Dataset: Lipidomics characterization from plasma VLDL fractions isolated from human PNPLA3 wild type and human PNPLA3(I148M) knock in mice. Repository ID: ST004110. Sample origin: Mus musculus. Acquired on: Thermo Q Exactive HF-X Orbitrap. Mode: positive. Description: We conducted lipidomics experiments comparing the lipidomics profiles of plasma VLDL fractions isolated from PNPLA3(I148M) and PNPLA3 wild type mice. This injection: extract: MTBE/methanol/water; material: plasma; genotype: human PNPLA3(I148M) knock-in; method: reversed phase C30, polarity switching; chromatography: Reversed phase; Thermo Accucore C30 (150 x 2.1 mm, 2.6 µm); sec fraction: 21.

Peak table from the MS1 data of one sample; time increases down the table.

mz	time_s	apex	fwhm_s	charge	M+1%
803.5014	780	1.2e5	10	-	-
266.1967	780	1.1e5	40	-	-
214.0500	780	1.0e5	10	-	-
213.1096	781	2.5e5	375	-	-
701.4102	781	2.4e5	21	-	-
405.1257	781	1.4e5	11	-	-
204.1595	781	1.4e5	52	-	-
343.2244	781	1.3e5	11	-	-
452.3580	781	1.1e5	5	-	-
271.1764	781	1.1e5	10	-	-
321.2034	781	1.0e5	8	-	-
687.4432	782	3.3e5	21	-	-
245.1721	782	1.8e5	56	-	-
333.2398	782	1.3e5	11	-	-
222.1349	782	1.2e5	4	-	-
833.5703	783	3.1e5	19	1	59
328.2540	783	2.7e5	207	-	-
790.5843	783	1.8e5	14	-	-
476.3070	783	1.2e5	11	-	-
722.5028	784	1.5e5	18	-	-
289.1620	784	1.5e5	40	-	-
487.3611	784	1.3e5	14	-	-
414.2702	784	1.1e5	12	-	-
820.5893	785	3.4e5	11	-	-
267.1570	786	1.4e5	19	-	-
344.0472	786	1.2e5	9	-	-
265.2023	787	1.4e5	14	-	-
372.2802	787	1.2e5	12	-	-
302.2337	787	1.1e5	6	-	-
392.2879	787	1.1e5	9	-	-
432.2380	787	1.1e5	18	-	-
821.5905	787	1.7e5	6	-	-
345.1884	788	1.7e5	88	-	-
577.5675	788	1.6e5	52	-	-
260.1353	788	1.4e5	42	-	-
255.1450	788	1.1e5	10	-	-
759.6723	789	3.6e5	15	-	-
708.4952	789	3.4e5	12	-	-
716.5217	789	3.0e5	11	-	-
814.7166	789	2.2e5	5	-	-
267.2179	789	2.1e5	95	-	-
721.6209	789	1.8e5	21	-	-
211.0927	789	1.5e5	27	-	-
323.1455	789	1.4e5	10	-	-
251.2230	789	1.4e5	5	-	-
214.1802	789	1.4e5	15	-	-
231.1350	789	1.4e5	6	-	-
706.5948	789	1.2e5	9	-	-
295.2491	789	1.2e5	11	-	-
293.2086	789	1.1e5	13	-	-
730.6648	790	4.5e5	12	-	-
770.6911	790	2.8e5	5	-	-
753.7644	790	2.5e5	10	-	-
454.3133	790	1.9e5	3	-	-
203.1503	790	1.2e5	11	-	-
753.2406	791	3.9e5	11	-	-
224.8418	791	3.5e5	8	-	-
796.5842	791	2.7e5	8	-	-
791.6902	791	2.3e5	9	-	-
327.1776	791	2.0e5	77	-	-
258.1561	791	1.7e5	10	-	-
585.4773	791	1.7e5	18	-	-
791.5692	792	5.0e5	8	-	-
911.5726	792	3.2e5	9	1	84
859.7608	792	2.4e5	13	-	-
396.2836	792	2.1e5	12	-	-
341.1933	792	2.1e5	608	-	-
904.5914	793	4.7e5	8	-	-
754.0045	793	3.7e5	11	-	-
891.6531	793	3.0e5	7	-	-
1141.4087	793	3.0e5	6	-	-
797.6500	794	4.8e5	6	-	-
772.5859	794	4.6e5	9	2	95
224.8378	794	3.4e5	7	-	-
753.4406	794	2.6e5	9	-	-
381.1493	794	2.1e5	18	-	-
281.1721	794	1.9e5	93	-	-
225.1604	794	1.3e5	7	-	-
753.5121	794	4.9e5	12	-	-
761.6884	794	3.0e5	4	-	-
773.5917	794	2.9e5	9	-	-
453.3981	794	1.6e5	75	-	-
725.6884	795	3.2e5	15	-	-
745.6935	795	2.4e5	13	-	-
905.5948	795	2.1e5	6	-	-
687.4441	795	1.8e5	7	-	-
295.2492	795	1.3e5	12	-	-
792.5892	796	3.1e5	12	1	53
743.6770	796	2.7e5	17	-	-
726.6124	796	2.3e5	19	-	-
875.7575	796	2.2e5	14	-	-
265.0907	796	1.7e5	54	-	-
204.1595	796	1.6e5	25	-	-
667.6626	796	1.6e5	28	-	-
302.2336	796	1.4e5	8	-	-
770.6909	797	2.6e5	8	-	-
749.5265	797	2.2e5	10	-	-
814.7158	797	2.2e5	11	-	-
267.1569	797	1.5e5	75	-	-
437.3607	797	1.4e5	75	-	-
431.2169	797	1.2e5	6	-	-
701.4102	797	1.1e5	3	-	-
739.5721	798	4.0e5	24	-	-
760.6678	798	3.2e5	24	1	60
680.5775	798	3.2e5	22	-	-
786.6834	798	2.7e5	20	-	-
339.2140	798	1.4e5	72	-	-
546.2855	798	1.2e5	36	-	-
243.1564	799	2.7e5	455	-	-
637.6248	799	1.4e5	67	-	-
271.1878	799	1.0e5	12	-	-
810.5988	800	5.2e5	17	1	55
735.6375	800	2.8e5	6	-	-
689.6435	800	1.6e5	26	-	-
423.3453	800	1.5e5	66	-	-
339.0510	800	1.5e5	6	-	-
287.1466	800	1.4e5	18	-	-
295.2127	800	1.3e5	17	-	-
217.1199	800	1.3e5	8	-	-
338.2177	800	1.2e5	4	-	-
302.3051	800	1.2e5	6	-	-
496.3849	800	1.2e5	7	-	-
408.3320	801	1.4e5	44	-	-
226.0120	801	1.3e5	35	-	-
714.6587	801	1.3e5	6	-	-
262.1131	802	1.8e5	337	-	-
266.1474	802	1.6e5	62	-	-
216.1456	802	1.2e5	18	-	-
255.1449	802	1.2e5	24	-	-
254.1610	802	1.7e5	311	-	-
274.2014	803	1.6e5	78	-	-
512.3012	803	1.3e5	12	-	-
414.2697	803	1.1e5	7	-	-
766.5750	804	2.7e5	12	1	52
536.6132	804	1.7e5	7	-	-
365.1923	804	1.1e5	3	-	-
551.2409	804	1.0e5	13	-	-
682.5411	805	4.0e5	7	1	51
246.2427	806	1.5e5	17	-	-
281.1602	806	1.0e5	7	-	-
668.6181	807	2.2e5	26	-	-
405.1256	807	1.5e5	60	-	-
330.0312	807	1.4e5	22	-	-
717.6141	807	1.4e5	64	-	-
335.2191	807	1.1e5	11	-	-
293.2087	808	1.2e5	68	-	-
797.5894	809	2.7e5	11	-	-
202.1437	809	2.2e5	280	-	-
215.1755	809	1.1e5	35	-	-
241.0956	809	1.1e5	14	-	-
279.1571	809	1.3e5	11	-	-
221.1011	809	1.1e5	15	-	-
205.0748	809	1.1e5	8	-	-
568.5672	809	1.0e5	10	-	-
570.5477	810	1.2e5	5	-	-
733.5489	812	2.8e5	8	-	-
710.5611	812	2.7e5	6	-	-
281.2335	812	1.0e5	14	-	-
343.0448	812	1.0e5	23	-	-
790.5893	813	1.3e5	71	-	-
653.5697	813	1.3e5	4	-	-
275.2774	813	1.3e5	30	-	-
629.5034	813	1.1e5	14	-	-
294.9389	816	1.1e5	31	-	-
356.2851	817	1.3e5	50	-	-
220.9346	817	1.2e5	31	-	-
780.6354	817	3.0e5	13	1	67
311.2558	817	1.2e5	69	-	-
353.1931	817	1.1e5	5	-	-
750.5438	818	1.3e5	4	-	-
211.1441	818	1.0e5	8	-	-
420.3318	819	1.4e5	49	-	-
340.3322	819	1.1e5	7	-	-
353.2297	819	1.0e5	30	-	-
267.1929	820	1.3e5	47	-	-
277.2019	820	1.1e5	28	-	-
478.4813	820	1.1e5	10	-	-
209.1649	821	1.3e5	45	-	-
222.1714	821	1.0e5	9	-	-
246.2428	822	1.3e5	34	-	-
203.1504	822	1.3e5	42	-	-
748.5206	822	1.3e5	12	-	-
271.1879	822	1.1e5	25	-	-
512.3012	823	1.3e5	31	-	-
768.5908	824	4.7e5	13	-	-
536.6133	824	4.3e5	7	1	36
794.6064	825	3.8e5	13	1	55
769.5943	826	2.7e5	12	-	-
724.5267	826	1.6e5	9	-	-
506.5131	827	1.1e5	21	-	-
476.3068	827	1.1e5	14	-	-
811.6047	828	1.3e5	7	-	-
414.2698	828	1.1e5	14	-	-
704.5217	829	1.2e5	11	-	-
309.2034	830	1.5e5	79	-	-
222.1348	830	1.3e5	67	-	-
309.1672	830	1.2e5	51	-	-
372.2802	830	1.1e5	23	-	-
331.2090	830	1.1e5	16	-	-
240.1706	830	1.1e5	23	-	-
665.5819	831	5.1e5	17	1	47
331.1124	831	2.1e5	74	-	-
343.2244	831	1.4e5	50	-	-
229.1046	831	1.3e5	47	-	-
478.4819	831	1.1e5	6	-	-
437.1932	831	1.1e5	6	-	-
730.6859	832	3.2e5	15	1	48
658.5412	832	3.2e5	7	1	46
801.7208	832	1.9e5	14	1	65
645.4984	832	1.3e5	21	-	-
271.1765	832	1.1e5	68	-	-
241.0697	832	1.4e5	64	-	-
340.3322	832	1.1e5	10	-	-
309.1305	833	1.1e5	11	-	-
715.6675	834	4.3e5	16	-	-
860.6177	834	1.4e5	7	-	-
629.5033	834	1.0e5	16	-	-
693.6873	836	3.9e5	14	1	45
302.3053	836	1.2e5	32	-	-
716.6710	837	2.1e5	14	-	-
311.1825	837	1.5e5	74	-	-
496.3851	837	1.2e5	24	-	-
983.8742	837	1.1e5	11	-	-
353.1932	837	1.0e5	12	-	-
667.6627	838	1.2e5	32	-	-
689.6440	838	1.1e5	46	-	-
295.2128	838	1.1e5	21	-	-
770.6902	840	1.1e5	33	-	-
744.5910	840	2.2e5	12	-	-
337.1982	840	1.4e5	16	-	-
691.5989	840	1.4e5	13	-	-
518.5146	840	1.3e5	21	-	-
392.2879	840	1.2e5	14	-	-
856.5842	841	1.8e5	11	-	-
356.9093	842	1.3e5	46	-	-
307.2489	842	1.2e5	44	-	-
745.5941	843	1.2e5	9	-	-
811.6046	844	1.6e5	10	-	-
287.1466	844	1.4e5	50	-	-
542.4269	844	1.3e5	87	-	-
242.0348	845	2.0e5	180	-	-
476.3070	845	1.3e5	16	-	-
263.1866	845	1.1e5	10	-	-
338.2174	845	1.1e5	49	-	-
279.1575	845	1.1e5	34	-	-
258.1561	846	1.6e5	68	-	-
207.0854	846	1.5e5	68	-	-
295.2492	846	1.3e5	132	-	-
353.2300	846	1.2e5	4	-	-
499.4040	846	1.1e5	11	-	-
211.1440	846	1.1e5	20	-	-
393.3349	847	1.6e5	34	-	-
786.6855	847	1.4e5	27	-	-
576.5565	847	1.3e5	18	-	-
226.0121	847	1.2e5	12	-	-
546.2857	847	1.1e5	15	-	-
297.2034	847	1.7e5	335	-	-
604.5513	847	1.3e5	11	-	-
595.5234	847	1.1e5	21	-	-
513.4197	848	1.7e5	309	-	-
203.1504	848	1.2e5	18	-	-
335.2191	848	1.2e5	52	-	-
264.1811	848	1.1e5	21	-	-
248.0455	848	1.1e5	8	-	-
337.1605	848	1.0e5	14	-	-
268.1021	849	1.2e5	35	-	-
760.6663	851	2.8e5	26	1	50
783.5719	851	2.5e5	16	-	-
726.6110	851	1.1e5	11	-	-
281.1598	852	1.4e5	5	-	-
740.5792	852	1.2e5	15	-	-
216.1457	852	1.2e5	35	-	-
356.9093	854	1.3e5	34	-	-
408.3322	854	1.3e5	31	-	-
239.0802	854	1.2e5	46	-	-
219.0859	854	1.1e5	38	-	-
222.1714	854	1.1e5	6	-	-
287.1827	854	1.0e5	16	-	-
297.1670	855	1.6e5	434	-	-
783.6383	855	1.2e5	8	-	-
364.3056	855	1.1e5	10	-	-
337.1380	855	1.1e5	33	-	-
256.1907	855	1.1e5	19	-	-
238.1661	855	1.1e5	9	-	-
744.6741	855	1.1e5	8	-	-
279.1064	855	1.6e5	72	-	-
251.1254	855	1.5e5	59	-	-
430.3643	855	1.4e5	49	-	-
420.3320	856	1.2e5	15	-	-
409.3718	856	1.1e5	9	-	-
792.5544	857	3.7e5	8	1	66
639.4963	857	1.4e5	4	-	-
294.9389	858	1.5e5	34	-	-
512.3013	858	1.3e5	14	-	-
221.1012	858	1.2e5	22	-	-
209.1649	858	1.2e5	19	-	-
240.1706	858	1.0e5	16	-	-
532.4402	859	1.4e5	11	-	-
537.3954	860	2.2e5	10	-	-
629.5033	860	1.1e5	11	-	-
366.1394	861	1.3e5	67	-	-
253.1775	861	1.1e5	10	-	-
302.2337	862	1.1e5	7	-	-
208.1332	862	1.1e5	26	-	-
759.6739	862	1.0e5	17	-	-
293.1722	862	1.2e5	62	-	-
392.2878	862	1.2e5	11	-	-
307.2490	863	1.3e5	22	-	-
559.5180	864	2.7e5	11	-	-
202.6457	864	2.2e5	11	-	-
703.5403	864	1.4e5	254	-	-
202.6517	864	1.4e5	11	-	-
202.8966	864	1.0e5	4	-	-
267.1931	865	1.1e5	21	-	-
414.2698	865	1.0e5	21	-	-
832.5832	866	4.9e5	12	1	47
288.9219	866	3.0e5	80	-	-
220.9346	866	1.4e5	29	-	-
719.6502	866	1.3e5	74	-	-
381.3407	866	1.3e5	7	-	-
246.1205	866	1.1e5	36	-	-
537.5358	867	4.3e5	14	1	44
241.2023	867	3.3e5	709	-	-
837.6221	868	2.2e5	19	-	-
814.6152	868	1.8e5	18	-	-
429.3188	868	1.6e5	33	-	-
323.2190	868	1.4e5	75	-	-
585.4773	868	1.3e5	178	-	-
487.3608	868	1.2e5	10	-	-
279.1575	868	1.2e5	19	-	-
225.1605	868	1.2e5	11	-	-
295.2129	868	1.2e5	34	-	-
306.0313	868	1.1e5	18	-	-
747.5238	869	1.4e5	16	-	-
248.0453	869	1.3e5	6	-	-
207.1493	869	1.2e5	30	-	-
215.1755	869	1.2e5	19	-	-
1068.9438	869	4.7e5	9	1	67
1158.0115	869	2.9e5	9	-	-
224.8371	869	1.6e5	55	-	-
294.2278	869	1.3e5	4	-	-
228.1168	869	1.3e5	72	-	-
240.1899	869	1.2e5	25	-	-
251.4664	869	1.1e5	6	-	-
668.6176	869	1.0e5	18	-	-
246.2141	870	1.8e5	10	-	-
245.9712	870	1.7e5	7	-	-
251.4588	870	1.3e5	10	-	-
981.8601	871	5.0e5	11	1	65
1067.9438	871	3.1e5	8	-	-
245.9632	871	2.7e5	8	-	-
1112.9671	871	1.6e5	8	-	-
665.4609	871	1.4e5	6	-	-
512.3012	871	1.3e5	11	-	-
246.2220	871	1.3e5	7	-	-
328.2845	871	1.1e5	17	-	-
1041.9288	872	3.8e5	9	-	-
998.8869	872	2.7e5	11	1	89
1096.9711	872	1.9e5	8	1	81
1023.9670	872	1.8e5	5	-	-
339.0514	872	1.5e5	8	-	-
1021.9607	872	1.3e5	6	-	-
278.1602	872	1.1e5	12	-	-
251.7099	872	1.1e5	4	-	-
1159.0167	873	2.4e5	10	-	-
1051.9715	873	2.4e5	8	1	73
1007.9427	873	2.1e5	8	1	70
1048.9739	873	1.6e5	6	-	-
546.2856	873	1.3e5	34	-	-
335.2552	873	1.1e5	16	-	-
1022.9624	874	1.6e5	7	-	-
256.1908	874	1.3e5	6	-	-
225.1959	874	1.0e5	10	-	-
497.4246	875	1.5e5	196	-	-
557.4460	875	1.5e5	262	-	-
962.8949	875	1.2e5	4	-	-
541.4511	876	1.7e5	180	-	-
240.1706	876	1.4e5	7	-	-
263.1866	876	1.0e5	28	-	-
659.5140	876	2.0e5	365	-	-
327.1776	876	1.6e5	99	-	-
239.0802	876	1.4e5	75	-	-
233.1536	876	1.3e5	47	-	-
429.3186	876	1.2e5	5	-	-
759.6742	876	1.1e5	7	-	-
241.0956	877	1.2e5	45	-	-
246.2428	877	1.2e5	87	-	-
372.2803	877	1.2e5	17	-	-
736.6415	877	1.1e5	11	-	-
725.6881	877	1.1e5	11	-	-
487.3608	877	1.1e5	5	-	-
302.2338	877	1.1e5	7	-	-
343.1540	878	2.0e5	299	-	-
432.2807	878	1.5e5	15	-	-
295.2243	878	1.4e5	172	-	-
333.2397	878	1.3e5	177	-	-
219.0860	878	1.3e5	7	-	-
293.1722	878	1.2e5	32	-	-
302.3053	878	1.2e5	10	-	-
293.2083	878	1.1e5	7	-	-
